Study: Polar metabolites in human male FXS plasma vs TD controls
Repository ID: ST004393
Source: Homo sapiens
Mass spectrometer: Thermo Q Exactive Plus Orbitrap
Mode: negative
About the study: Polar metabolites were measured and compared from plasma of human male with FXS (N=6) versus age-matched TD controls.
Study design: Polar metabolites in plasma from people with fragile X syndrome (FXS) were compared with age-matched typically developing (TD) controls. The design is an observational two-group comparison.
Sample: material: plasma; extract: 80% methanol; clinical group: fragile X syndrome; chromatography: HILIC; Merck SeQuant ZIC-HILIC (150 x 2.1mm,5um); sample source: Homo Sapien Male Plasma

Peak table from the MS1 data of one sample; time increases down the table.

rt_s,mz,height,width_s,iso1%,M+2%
443,253.019,1.4e5,5,-,-
443,175.828,1.1e5,13,-,-
443,209.787,1.0e5,9,-,-
443,194.996,9.2e4,6,-,-
443,72.992,7.1e4,7,-,-
443,247.950,6.6e4,7,-,-
444,299.125,8.0e4,10,-,-
445,94.924,8.1e5,6,-,-
445,96.976,5.7e5,17,-,-
445,239.003,3.7e5,6,-,-
445,262.996,3.5e5,6,-,-
445,260.998,3.1e5,7,-,-
445,183.067,2.9e5,6,-,-
445,225.089,2.8e5,4,-,-
445,136.890,2.2e5,24,-,-
445,330.029,2.2e5,6,14,-
445,158.035,1.8e5,9,-,-
445,173.008,1.7e5,13,-,-
445,242.104,1.6e5,7,-,-
445,200.057,1.6e5,10,-,-
445,199.062,1.6e5,7,-,-
445,224.093,1.3e5,5,-,-
445,257.116,1.0e5,6,-,-
445,226.109,1.0e5,3,-,-
445,162.077,9.9e4,17,-,-
445,242.068,9.5e4,4,-,-
445,229.072,8.8e4,9,-,-
445,171.138,8.2e4,6,-,-
445,238.073,8.1e4,4,-,-
445,171.830,7.4e4,9,-,-
445,293.055,1.3e5,7,-,-
446,165.836,7.7e5,16,-,-
446,163.839,7.4e5,16,-,-
446,134.894,6.7e5,24,-,-
446,182.824,2.4e5,7,-,-
446,328.169,1.3e5,19,-,-
446,184.822,1.3e5,6,-,-
446,155.910,1.2e5,7,-,-
446,180.826,1.1e5,7,-,-
446,316.981,1.1e5,6,-,-
446,134.017,9.6e4,6,-,-
446,238.007,9.3e4,7,-,-
446,230.904,8.9e4,15,-,-
446,126.055,8.6e4,46,-,-
448,138.874,5.0e5,10,-,-
448,211.931,4.7e5,16,-,-
448,212.928,3.2e5,17,-,-
448,145.061,2.0e5,16,-,-
448,189.087,1.8e5,10,-,-
448,257.939,1.1e5,20,-,-
448,138.019,1.1e5,39,-,-
448,335.982,8.7e4,11,-,-
448,161.841,8.2e4,6,-,-
448,336.899,7.0e5,11,23,18
449,162.842,7.2e5,14,-,-
449,157.036,6.6e5,9,-,-
449,136.876,4.3e5,11,-,-
449,329.923,4.1e5,9,-,-
449,259.921,3.0e5,9,-,-
449,247.093,2.6e5,10,-,-
449,275.935,2.6e5,9,-,-
449,140.871,1.5e5,10,-,-
449,168.832,1.3e5,11,-,-
449,156.042,1.2e5,7,-,-
449,289.070,1.0e5,10,-,-
449,303.070,8.3e4,13,-,-
449,266.804,6.8e4,13,-,-
449,193.090,6.7e4,6,-,-
449,335.902,1.8e5,11,-,-
449,260.918,1.4e5,9,-,-
449,379.083,1.0e5,14,-,-
449,315.905,1.0e5,10,-,-
449,371.009,6.6e4,10,-,-
450,98.966,7.8e5,16,-,-
450,233.924,7.5e5,10,15,10
450,144.869,4.9e5,14,-,-
450,198.954,4.5e5,10,-,-
450,133.040,3.8e5,21,-,-
450,311.912,3.7e5,10,-,-
450,228.089,2.8e5,3,-,-
450,215.067,2.3e5,11,-,-
450,169.051,1.9e5,10,-,-
450,226.073,1.9e5,4,-,-
450,148.863,1.8e5,14,-,-
450,243.100,1.8e5,3,-,-
450,142.040,1.6e5,11,-,-
450,203.057,1.6e5,10,-,-
450,230.104,1.6e5,3,-,-
450,218.068,1.4e5,10,-,-
450,251.105,1.3e5,10,-,-
450,182.046,1.2e5,10,-,-
450,264.100,1.1e5,4,-,-
450,258.100,1.0e5,4,-,-
450,286.048,9.9e4,4,-,-
450,231.088,9.7e4,6,-,-
450,222.078,9.5e4,4,-,-
450,140.034,9.1e4,33,-,-
450,137.939,8.7e4,7,-,-
450,282.111,7.9e4,13,-,-
450,231.099,7.5e4,10,-,-
450,441.000,7.3e4,10,19,-
450,221.068,7.0e4,3,-,-
450,296.126,6.9e4,4,-,-
450,227.069,6.9e4,7,-,-
450,254.116,6.6e4,3,-,-
451,310.902,5.8e5,9,25,14
451,246.057,5.0e5,14,6,49
451,290.906,1.4e5,11,-,-
451,346.879,1.1e5,9,22,45
451,252.942,1.0e5,9,-,-
452,192.087,7.8e5,16,-,-
452,284.049,6.2e5,10,-,-
452,287.912,6.1e5,11,13,48
452,146.866,5.4e5,13,-,-
452,364.889,5.3e5,9,18,48
452,234.921,5.1e5,10,-,-
452,292.892,4.9e5,8,-,-
452,257.925,3.6e5,10,-,-
452,134.882,3.3e5,11,-,-
452,268.902,2.9e5,12,-,-
452,346.891,2.9e5,9,14,41
452,377.086,2.9e5,11,16,-
452,370.869,2.5e5,7,27,19
452,196.063,1.8e5,16,-,-
452,396.865,1.5e5,9,-,-
452,207.067,1.2e5,9,-,-
452,270.899,1.1e5,11,-,-
452,510.876,1.1e5,9,33,-
452,293.891,9.8e4,9,-,-
452,268.801,9.7e4,16,-,-
452,278.929,9.5e4,11,-,-
452,155.946,8.8e4,7,-,-
452,158.039,8.4e4,7,-,-
452,294.888,7.8e4,9,-,-
452,304.063,2.2e5,15,10,-
452,277.931,1.7e5,10,-,-
452,257.036,1.3e5,23,-,-
452,484.880,9.4e4,11,27,-
452,442.867,8.9e4,9,27,57
453,164.839,6.1e5,14,-,-
453,166.835,2.7e5,13,-,-
453,105.018,2.1e5,29,-,-
453,116.034,2.0e5,33,-,-
453,197.022,1.7e5,14,-,-
453,247.040,1.6e5,13,-,-
453,267.035,1.2e5,11,-,-
453,165.077,1.1e5,9,-,-
453,150.041,1.0e5,21,-,-
453,262.784,9.1e4,13,-,-
453,260.787,6.7e4,10,-,-
454,302.066,6.5e5,16,-,-
454,363.023,4.3e5,11,15,6
455,159.067,7.7e5,13,-,-
455,124.050,7.2e5,9,-,-
455,175.062,6.6e5,11,-,-
455,93.008,6.4e5,10,-,-
455,186.078,6.4e5,13,-,-
455,107.024,6.3e5,10,-,-
455,125.034,5.8e5,9,-,-
455,82.040,5.4e5,7,-,-
455,108.019,5.3e5,6,-,-
455,187.062,5.3e5,10,-,-
455,189.077,5.1e5,17,-,-
455,162.066,4.7e5,13,-,-
455,172.062,4.7e5,11,-,-
455,110.035,4.5e5,11,-,-
455,202.073,4.5e5,11,-,-
455,146.035,4.2e5,13,-,-
455,160.051,4.1e5,11,-,-
455,245.043,4.0e5,14,-,-
455,177.077,4.0e5,10,-,-
455,134.864,4.0e5,26,-,-
455,173.082,3.8e5,10,-,-
455,95.024,3.7e5,10,-,-
455,191.019,3.7e5,16,-,-
455,173.046,3.7e5,11,-,-
455,116.024,3.5e5,10,-,-
455,184.062,3.3e5,19,-,-
455,216.088,3.2e5,11,-,-
455,164.046,3.1e5,9,-,-
455,152.045,3.0e5,6,-,-
455,201.077,3.0e5,10,-,-
455,160.062,2.9e5,6,-,-
455,150.030,2.8e5,9,-,-
455,166.061,2.7e5,7,-,-
455,99.019,2.7e5,10,-,-
455,138.066,2.6e5,10,-,-
455,250.093,2.6e5,7,-,-
455,158.046,2.5e5,9,-,-
455,123.019,2.3e5,11,-,-
455,211.073,2.2e5,10,-,-
455,120.019,2.1e5,10,-,-
455,161.082,2.1e5,6,-,-
455,178.061,2.1e5,10,-,-
455,139.050,2.0e5,10,-,-
455,200.093,2.0e5,14,-,-
455,138.030,2.0e5,6,-,-
455,212.094,1.9e5,11,-,-
455,96.055,1.9e5,11,-,-
455,176.046,1.8e5,9,-,-
455,162.078,1.8e5,6,-,-
455,158.035,1.8e5,7,-,-
455,193.072,1.8e5,11,-,-
455,203.093,1.7e5,10,-,-
455,200.057,1.7e5,10,-,-
455,156.056,1.7e5,7,-,-
455,147.030,1.7e5,19,-,-
455,151.061,1.6e5,10,-,-
455,204.088,1.6e5,23,-,-
455,118.003,1.6e5,6,-,-
455,199.073,1.5e5,7,-,-
455,285.061,1.5e5,12,9,-
455,148.062,1.5e5,6,-,-
455,210.938,1.4e5,16,-,-
455,104.024,1.4e5,6,-,-
455,176.057,1.3e5,6,-,-
455,227.104,1.3e5,17,-,-
455,89.013,1.2e5,6,-,-
455,199.062,1.2e5,16,-,-
455,149.035,1.2e5,10,-,-
455,152.883,1.2e5,17,-,-
455,178.072,1.1e5,9,-,-
455,362.027,1.0e5,13,-,-
455,223.073,1.0e5,4,-,-
455,84.942,9.9e4,23,-,-
455,282.034,9.8e4,11,-,-
455,246.099,9.6e4,7,-,-
455,227.069,9.1e4,4,-,-
455,94.040,9.0e4,6,-,-
455,270.798,7.7e4,14,-,-
455,220.083,7.6e4,6,-,-
455,171.830,7.5e4,10,-,-
455,252.065,7.2e4,4,-,-
455,268.095,7.1e4,4,-,-
455,234.099,7.0e4,6,-,-
455,326.065,2.7e5,7,18,28
455,275.054,1.4e5,16,-,-
455,236.077,9.5e4,7,-,-
455,286.049,8.1e4,3,-,-
456,132.867,7.5e5,24,-,-
456,214.072,3.2e5,13,-,-
456,151.025,1.5e5,23,-,-
456,230.068,1.4e5,13,-,-
456,361.091,1.2e5,14,-,-
456,187.097,1.2e5,21,-,-
456,167.057,1.2e5,20,-,-
456,280.104,1.1e5,13,-,-
456,170.046,9.8e4,9,-,-
456,295.026,8.0e4,11,-,-
456,373.114,7.6e4,14,-,-
456,319.007,3.2e5,10,14,34
456,369.121,1.7e5,11,15,-
456,260.980,9.5e4,9,-,-
456,429.083,8.7e4,20,24,-
456,318.010,7.6e4,10,-,-
458,71.012,4.7e5,9,-,-
458,203.067,3.2e5,7,-,-
458,145.013,2.6e5,24,-,-
458,169.833,2.5e5,11,-,-
458,232.083,2.3e5,9,-,-
458,167.834,2.1e5,20,-,-
458,136.862,1.9e5,24,-,-
458,266.013,1.0e5,7,-,-
458,137.023,9.9e4,36,-,-
458,258.982,9.9e4,7,-,-
458,215.002,9.1e4,6,-,-
458,135.894,7.1e4,7,-,-
459,142.050,2.6e5,48,-,-
459,215.046,1.0e5,13,-,-
459,94.991,8.7e4,11,-,-
460,157.086,1.1e5,50,-,-
460,100.984,1.0e5,9,-,-
460,215.018,1.0e5,6,-,-
462,255.822,6.1e5,5,-,-
462,257.819,6.1e5,5,-,-
462,176.825,5.1e5,14,-,-
462,82.945,1.2e5,29,-,-
462,297.823,9.5e4,6,-,-
462,146.024,8.8e4,14,-,-
462,259.816,2.4e5,4,-,-
462,276.997,7.8e4,9,-,-
462,221.842,7.4e4,6,-,-
463,275.000,2.1e5,10,-,-
463,175.827,1.5e5,7,-,-
465,96.976,7.6e5,4,-,-
465,91.029,7.1e5,4,-,-
465,212.020,1.5e5,7,-,-
465,148.014,8.9e4,21,-,-
465,109.028,8.8e4,13,-,-
465,217.018,7.6e4,7,-,-
465,151.062,7.1e4,6,-,-
465,197.092,6.8e4,7,-,-
466,93.033,6.4e5,54,-,-
466,308.099,4.2e5,13,13,-
466,217.036,3.2e5,23,-,-
466,94.976,1.6e5,11,-,-
466,119.060,1.5e5,13,-,-
466,89.013,1.3e5,9,-,-
466,135.066,1.2e5,11,-,-
466,253.915,1.1e5,6,-,-
466,148.062,1.1e5,11,-,-
466,136.039,8.7e4,10,-,-
466,108.032,8.5e4,6,-,-
466,233.043,7.9e4,11,-,-
466,251.918,7.6e4,6,-,-
466,176.082,7.1e4,7,-,-
466,370.987,7.6e4,13,30,32
466,255.912,7.3e4,6,-,-
468,135.019,1.0e5,10,-,-
468,98.035,9.6e4,7,-,-
468,217.072,9.1e4,10,-,-
468,138.055,8.8e4,7,-,-
468,215.056,8.3e4,7,-,-
468,117.055,8.1e4,11,-,-
468,295.102,9.6e4,9,-,-
469,119.034,5.8e5,29,-,-
469,122.063,3.2e5,11,-,-
469,99.007,3.1e5,50,-,-
469,292.016,1.5e5,9,-,-
469,72.008,1.3e5,16,-,-
469,347.075,8.2e4,16,-,-
469,215.067,8.0e4,7,-,-
469,302.128,7.8e4,11,-,-
470,74.023,8.0e5,17,-,-
470,130.050,6.4e5,6,-,-
470,331.114,6.2e5,9,13,2
470,176.043,4.0e5,13,-,-
470,205.071,2.7e5,16,-,-
470,239.140,1.9e5,50,-,-
470,217.083,1.7e5,13,-,-
470,406.005,1.4e5,10,-,-
470,94.003,1.3e5,10,-,-
470,76.003,1.0e5,7,-,-
470,154.086,7.6e4,17,-,-
472,137.035,7.4e5,14,-,-
472,110.071,6.1e5,14,-,-
472,81.044,5.8e5,38,-,-
472,133.051,5.7e5,6,-,-
472,108.055,3.1e5,18,-,-
472,294.992,2.6e5,19,9,-
472,152.045,1.4e5,14,-,-
472,316.115,1.3e5,14,7,-
472,171.138,1.3e5,48,-,-
472,203.056,1.2e5,23,-,-
472,143.070,1.1e5,46,-,-
472,96.055,1.1e5,11,-,-
472,155.035,1.0e5,9,-,-
472,147.055,9.3e4,11,-,-
472,199.073,9.2e4,13,-,-
472,96.044,7.3e4,7,-,-
472,208.072,7.3e4,6,-,-
472,231.088,6.8e4,4,-,-
472,227.068,6.7e4,4,-,-
472,394.092,7.5e4,16,22,-
473,334.126,6.5e5,15,17,-
473,155.058,5.7e5,13,-,-
473,258.062,1.6e5,10,-,-
473,353.090,1.5e5,11,12,-
473,140.071,1.4e5,54,-,-
473,164.071,1.2e5,30,-,-
473,103.998,1.2e5,14,-,-
473,94.992,1.0e5,7,-,-
473,180.041,9.2e4,10,-,-
474,328.028,2.1e5,13,-,-
475,139.983,2.5e5,16,-,-
475,242.052,2.1e5,20,-,-
475,174.954,2.0e5,38,-,-
475,296.988,1.7e5,17,-,-
475,215.043,1.4e5,7,-,-
475,194.045,1.1e5,13,-,-
475,509.040,1.1e5,16,26,-
475,365.052,7.6e4,13,-,-
475,78.973,7.4e4,14,-,-
476,112.050,7.4e5,6,-,-
476,133.051,7.2e5,6,-,-
476,73.028,4.7e5,34,-,-
476,196.072,3.4e5,16,-,-
476,145.061,2.5e5,4,-,-
476,158.046,2.5e5,20,-,-
476,200.057,2.1e5,17,-,-
476,132.019,2.0e5,13,-,-
476,147.029,1.9e5,38,-,-
476,164.082,1.7e5,34,-,-
476,153.030,1.7e5,14,-,-
476,180.033,1.6e5,14,-,-
476,193.090,1.5e5,21,-,-
476,182.056,1.4e5,16,-,-
476,223.073,1.2e5,4,-,-
476,180.077,1.2e5,17,-,-
476,188.093,1.2e5,9,-,-
476,376.082,1.1e5,14,-,-
476,162.030,1.1e5,16,-,-
476,246.099,9.3e4,16,-,-
476,185.111,8.7e4,24,-,-
476,173.008,8.7e4,21,-,-
476,258.100,7.9e4,4,-,-
476,239.068,7.4e4,4,-,-
476,227.068,7.4e4,4,-,-
476,264.100,7.2e4,4,-,-
476,262.094,7.0e4,6,-,-
